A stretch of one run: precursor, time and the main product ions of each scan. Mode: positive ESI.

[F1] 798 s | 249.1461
116.8889(60)
126.9299(60)
127.0081(57)
147.1870(68)
152.8127(68)
173.0798(63)
193.1224(999)
193.9404(68)
220.2453(73)

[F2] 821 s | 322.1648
105.0335(44)
178.0861(450)
188.0705(381)
206.0809(999)
224.0916(346)
304.1541(532)

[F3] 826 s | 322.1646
105.0336(59)
178.0861(466)
188.0705(394)
200.1282(30)
206.0809(999)
224.0915(355)
304.1541(542)

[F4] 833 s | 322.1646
105.0335(60)
178.0860(457)
188.0704(389)
206.0808(999)
224.0914(349)
304.1540(552)

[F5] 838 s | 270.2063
225.1483(999)
251.1996(49)
264.1032(32)
265.1220(43)

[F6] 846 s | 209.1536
93.0701(48)
107.0857(58)
121.1014(32)
139.0755(60)
147.1171(50)
149.0965(38)
149.1325(531)
153.0911(87)
163.1481(460)
167.1068(38)
173.1326(120)
191.1429(999)

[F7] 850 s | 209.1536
93.0701(49)
107.0857(64)
121.1014(36)
125.0599(31)
139.0755(57)
147.1171(53)
149.0965(36)
149.1324(530)
153.0910(86)
163.1481(486)
167.1068(42)
173.1325(128)
191.1429(999)
209.1536(117)

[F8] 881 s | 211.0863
134.9650(35)
140.1752(41)
155.1536(35)
168.1010(34)
169.0760(999)
170.0791(220)
183.1493(238)
185.0709(248)
194.0791(439)
194.1173(57)
211.0864(737)

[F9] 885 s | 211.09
169.0760(156)
175.1481(10)
183.1492(17)
185.0709(36)
193.0759(244)
193.1586(43)
211.0865(999)

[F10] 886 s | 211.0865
58.0430(51)
66.0904(58)
80.9827(51)
94.9308(52)
101.9192(60)
108.8441(54)
119.1586(52)
163.0624(56)
169.0759(999)
170.0792(402)
183.1487(288)
185.0711(159)
194.0792(769)
194.1204(57)
199.2210(49)
211.0864(558)

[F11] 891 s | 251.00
98.9843(792)
174.9921(999)

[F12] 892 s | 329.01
98.9843(135)
174.9922(343)
176.9891(144)
251.0001(555)
252.0035(67)
252.9971(999)
273.8180(102)

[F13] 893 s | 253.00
63.0649(40)
70.0966(33)
77.0404(43)
78.9411(34)
81.9078(32)
84.0263(31)
95.9224(31)
97.8895(36)
98.9843(999)
122.0936(35)
143.9438(36)
162.9055(35)
174.8162(39)
174.9921(665)
175.9955(56)
176.9891(710)
187.8639(40)
192.9623(32)
231.8730(38)

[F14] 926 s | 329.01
98.9843(144)
174.9922(316)
176.9892(147)
178.0862(31)
206.0814(75)
251.0002(524)
252.0036(81)
252.9972(999)
273.8181(99)
310.1438(86)

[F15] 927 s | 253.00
69.0331(38)
72.9242(38)
83.0306(34)
98.9842(999)
117.0105(44)
126.1632(34)
174.9920(674)
176.9891(586)
200.8755(38)
213.1380(30)
218.1201(34)

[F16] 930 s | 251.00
98.9843(717)
174.9922(999)

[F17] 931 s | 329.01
98.9842(137)
174.9920(318)
176.9890(137)
251.0000(478)
252.0033(65)
252.9969(999)
265.2151(46)
273.8179(89)

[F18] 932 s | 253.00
71.0814(35)
71.9567(36)
85.1002(40)
91.0701(39)
98.9843(999)
126.8313(44)
173.9515(42)
174.2140(45)
174.9922(793)
176.9891(654)
180.0567(42)
195.9080(39)
220.2129(42)
240.8277(38)

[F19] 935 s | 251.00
98.9842(729)
174.9920(999)

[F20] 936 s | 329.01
98.9843(138)
174.9922(334)
176.9892(172)
251.0001(511)
252.0034(85)
252.9971(999)
265.2162(40)
273.8179(101)

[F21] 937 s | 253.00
85.8934(32)
98.9843(999)
130.8457(40)
154.9672(37)
174.9922(686)
176.9891(644)
187.1615(36)
217.1773(46)
222.0226(40)

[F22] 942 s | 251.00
98.9842(657)
174.9920(999)

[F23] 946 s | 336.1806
105.0335(63)
178.0862(492)
188.0705(402)
206.0809(999)
224.0916(466)
273.8181(47)
318.1696(528)

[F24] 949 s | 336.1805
105.0335(60)
178.0861(459)
188.0705(379)
206.0809(999)
224.0915(441)
318.1696(526)

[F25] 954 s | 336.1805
105.0335(53)
178.0862(469)
188.0705(375)
206.0810(999)
224.0916(445)
318.1697(512)

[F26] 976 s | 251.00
98.9843(729)
174.9922(999)

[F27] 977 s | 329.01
98.9842(124)
174.9921(361)
176.9890(166)
251.0000(517)
252.0033(54)
252.9970(999)
273.8178(98)

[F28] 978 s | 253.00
63.0560(50)
98.9842(999)
134.8627(48)
164.0850(40)
174.9922(585)
176.9892(709)
227.0664(39)

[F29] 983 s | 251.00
98.9843(713)
174.9921(999)

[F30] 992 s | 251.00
98.9843(729)
174.9922(999)

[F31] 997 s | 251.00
98.9843(713)
174.9922(999)

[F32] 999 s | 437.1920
164.0342(35)
209.0920(62)
237.0867(349)
265.0816(999)
273.8181(32)
283.0924(31)
419.1806(911)

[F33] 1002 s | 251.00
98.9842(687)
174.9921(999)

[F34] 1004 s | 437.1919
164.0341(35)
209.0918(77)
237.0865(385)
265.0813(999)
283.0921(31)
419.1801(911)

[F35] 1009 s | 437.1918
164.0341(33)
209.0919(64)
237.0866(380)
265.0815(999)
283.0921(30)
419.1803(929)

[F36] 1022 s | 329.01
98.9842(139)
174.9921(346)
176.9891(157)
251.0000(524)
252.0030(70)
252.9969(999)
265.2157(38)
273.8179(104)

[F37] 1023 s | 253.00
98.9844(999)
111.0711(39)
174.9923(627)
176.9892(598)
180.0835(37)
192.0243(33)
197.9784(35)
206.9629(34)

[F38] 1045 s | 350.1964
105.0336(59)
178.0862(492)
188.0706(337)
206.0809(999)
224.0916(480)
273.8182(36)
332.1852(377)

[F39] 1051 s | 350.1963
105.0336(54)
178.0861(508)
188.0705(360)
206.0809(999)
224.0915(509)
273.8178(37)
332.1852(409)

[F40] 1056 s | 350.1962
105.0335(82)
178.0860(543)
188.0704(451)
206.0808(999)
224.0913(562)
228.1592(34)
332.1848(558)

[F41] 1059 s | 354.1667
91.9981(38)
106.0437(35)
118.0988(40)
125.0676(35)
177.1370(44)
179.2242(37)
186.1088(39)
210.0522(55)
213.8898(41)
228.0629(999)
256.1147(56)
264.1021(48)
265.9869(40)
270.8806(41)
273.0266(36)
273.8183(348)
284.0780(70)
298.1188(45)
319.1910(43)
320.6620(39)
322.1179(48)
328.3933(43)

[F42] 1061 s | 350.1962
105.0336(106)
160.0757(31)
178.0861(595)
188.0703(486)
206.0809(999)
224.0913(583)
228.1593(34)
332.1848(579)

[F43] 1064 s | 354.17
210.0524(51)
228.0629(999)
229.0668(33)
256.1148(51)
264.1042(42)
269.0875(33)
273.8179(285)
275.8522(37)
284.0783(49)

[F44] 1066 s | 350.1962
105.0335(99)
178.0860(591)
188.0702(480)
206.0808(999)
224.0911(571)
228.1591(36)
332.1846(587)

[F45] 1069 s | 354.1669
85.0495(42)
105.0958(43)
184.2347(42)
228.0631(999)
252.2222(62)
257.2864(41)
270.7324(40)
271.8404(42)
271.9475(46)
271.9907(43)
272.0805(47)
272.1450(61)
272.3051(57)
272.7219(42)
272.7388(66)
272.8126(60)
272.9382(49)
273.0514(62)
273.8181(134)
284.0779(80)
284.1279(41)
311.8140(40)

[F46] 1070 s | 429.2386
239.0813(122)
241.0968(320)
242.1003(33)
257.0919(103)
393.2171(130)
411.2269(999)
412.2305(175)

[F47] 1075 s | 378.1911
105.0335(39)
160.0757(35)
178.0860(372)
206.0808(999)
224.0915(54)
360.1799(398)

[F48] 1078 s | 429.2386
239.0816(125)
241.0970(287)
242.1001(35)
257.0922(101)
273.8182(80)
393.2173(128)
394.2219(38)
411.1891(45)
411.2275(999)
412.2311(234)

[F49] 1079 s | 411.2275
128.8613(41)
140.0943(44)
149.9007(42)
168.2088(39)
197.8478(41)
203.0813(43)
239.0816(268)
241.0971(999)
242.1003(63)
252.2231(68)
257.0921(235)
265.9779(44)
273.8182(374)
284.0783(76)
313.1184(75)
323.7414(39)
373.1900(41)
375.2091(39)
393.1800(98)
393.2173(595)
394.2206(88)
406.1830(40)

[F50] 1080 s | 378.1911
105.0335(41)
160.0757(44)
178.0860(400)
206.0808(999)
224.0915(58)
360.1799(406)

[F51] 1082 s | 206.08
105.0336(273)
160.0758(417)
178.0861(999)

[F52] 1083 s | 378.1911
105.0335(34)
160.0757(33)
178.0861(349)
206.0809(999)
224.0916(56)
360.1801(398)

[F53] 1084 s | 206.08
105.0335(262)
160.0756(460)
178.0859(999)

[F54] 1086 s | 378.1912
105.0335(34)
178.0861(357)
206.0809(999)
224.0916(54)
360.1801(406)

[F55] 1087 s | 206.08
105.0337(251)
160.0758(372)
178.0862(999)

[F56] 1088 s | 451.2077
164.0341(43)
209.0919(85)
237.0865(422)
265.0814(999)
283.0922(39)
433.1961(908)

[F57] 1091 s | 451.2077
164.0342(39)
209.0920(76)
237.0866(414)
265.0815(999)
283.0922(34)
433.1961(891)

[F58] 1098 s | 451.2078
209.0919(70)
237.0867(352)
265.0815(999)
433.1964(915)

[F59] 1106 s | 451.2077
164.0343(34)
209.0921(62)
237.0868(370)
265.0816(999)
273.8181(39)
283.0924(30)
433.1964(880)

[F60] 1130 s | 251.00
98.9843(798)
174.9922(999)
216.0195(33)

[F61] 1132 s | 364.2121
105.0335(59)
178.0863(533)
188.0706(329)
206.0811(999)
224.0918(539)
346.2011(352)

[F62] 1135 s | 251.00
98.9843(699)
174.9921(999)

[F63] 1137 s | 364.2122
105.0336(59)
178.0862(515)
188.0705(383)
206.0809(999)
224.0915(602)
346.2009(440)

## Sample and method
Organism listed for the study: Bacteria
Acquired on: LTQ Orbitrap
Strain: isolate KP022
Material: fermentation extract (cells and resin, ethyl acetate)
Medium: ISP-2 broth with sea salt
Method: LTQ Orbitrap positive mode
Study: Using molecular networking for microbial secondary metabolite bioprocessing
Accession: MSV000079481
